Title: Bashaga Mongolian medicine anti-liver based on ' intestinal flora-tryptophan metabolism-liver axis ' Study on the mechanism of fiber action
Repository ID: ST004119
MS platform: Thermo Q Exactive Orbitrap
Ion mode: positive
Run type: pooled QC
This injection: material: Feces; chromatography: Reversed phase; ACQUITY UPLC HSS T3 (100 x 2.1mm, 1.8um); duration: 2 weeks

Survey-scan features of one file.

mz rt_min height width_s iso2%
216.207 2.03 6.6e5 11 -
136.066 2.03 5.9e5 11 -
336.165 2.03 4.9e5 11 -
307.150 2.03 4.7e5 11 -
389.192 2.03 4.5e5 9 -
155.034 2.03 4.3e5 9 -
241.130 2.03 4.2e5 11 -
387.176 2.03 4.2e5 9 -
159.113 2.03 4.0e5 11 -
306.155 2.03 3.9e5 13 -
296.099 2.03 3.9e5 13 -
232.118 2.03 3.8e5 15 -
196.061 2.03 3.7e5 13 -
345.002 2.03 3.5e5 9 -
153.054 2.03 3.1e5 13 -
150.078 2.03 2.9e5 11 -
201.087 2.03 2.9e5 11 -
320.145 2.03 2.8e5 11 -
217.155 2.03 2.6e5 13 -
224.114 2.03 2.4e5 15 -
210.964 2.03 2.4e5 6 -
260.161 2.03 2.4e5 11 -
261.145 2.03 2.3e5 15 -
259.129 2.03 2.2e5 17 -
273.145 2.03 2.0e5 15 -
256.129 2.03 1.9e5 9 -
276.144 2.03 1.7e5 17 -
199.181 2.03 1.7e5 43 -
164.034 2.03 1.6e5 24 -
328.139 2.03 1.6e5 9 -
225.991 2.07 1.3e6 9 -
156.102 2.07 8.5e5 13 -
207.980 2.07 5.4e5 9 -
229.962 2.07 3.7e5 9 -
253.986 2.07 3.6e5 11 -
282.119 2.07 3.1e5 11 -
283.140 2.07 2.6e5 11 -
221.129 2.07 2.3e5 9 -
151.059 2.07 2.3e5 13 -
353.207 2.07 2.2e5 9 -
371.182 2.07 2.2e5 11 -
189.160 2.07 2.1e5 9 -
183.113 2.07 2.0e5 11 -
229.144 2.07 1.9e5 43 -
184.097 2.07 1.9e5 15 -
144.113 2.07 1.9e5 6 -
259.104 2.07 1.8e5 9 -
170.118 2.07 1.7e5 17 -
241.118 2.07 1.6e5 22 -
104.053 2.10 2.1e6 11 -
151.062 2.10 1.5e6 9 -
277.140 2.10 1.3e6 13 -
150.055 2.10 9.3e5 15 -
168.113 2.10 7.3e5 13 -
135.028 2.10 4.3e5 11 -
140.034 2.10 3.7e5 11 -
249.983 2.10 3.6e5 9 -
115.965 2.10 3.1e5 39 -
102.056 2.10 2.6e5 17 -
113.060 2.10 1.7e5 45 -
298.103 2.10 1.5e5 11 -
331.916 2.10 1.5e5 15 -
336.155 2.14 1.5e6 17 -
188.128 2.14 9.8e5 13 -
274.103 2.14 7.7e5 13 -
206.139 2.14 6.7e5 23 -
125.037 2.14 4.2e5 9 -
158.949 2.14 3.9e5 13 -
145.061 2.14 3.4e5 9 -
134.045 2.14 3.1e5 9 -
176.056 2.14 3.1e5 9 -
190.119 2.14 2.8e5 19 -
139.982 2.14 2.6e5 30 -
210.087 2.14 2.4e5 15 -
127.051 2.14 2.0e5 13 -
202.951 2.14 1.7e5 36 -
158.045 2.14 1.7e5 9 -
393.150 2.14 1.5e5 9 -
171.149 2.18 1.7e6 21 -
171.077 2.18 3.4e5 13 -
145.134 2.21 2.1e6 13 -
172.977 2.25 1.0e6 12 -
128.107 2.25 6.5e5 21 -
130.967 2.28 2.2e6 61 -
148.977 2.28 1.9e6 43 -
111.969 2.28 1.6e6 69 -
142.959 2.28 1.2e6 52 -
126.972 2.28 1.2e6 17 -
184.986 2.28 1.1e6 17 -
140.951 2.28 1.1e6 59 -
131.930 2.28 1.0e6 19 -
173.985 2.28 8.5e5 8 -
142.967 2.28 8.3e5 54 -
163.965 2.28 7.8e5 8 -
140.962 2.28 7.4e5 54 -
223.989 2.28 7.3e5 19 -
116.972 2.28 6.9e5 8 -
145.955 2.28 6.9e5 19 -
125.964 2.28 6.8e5 23 -
114.965 2.28 6.3e5 50 -
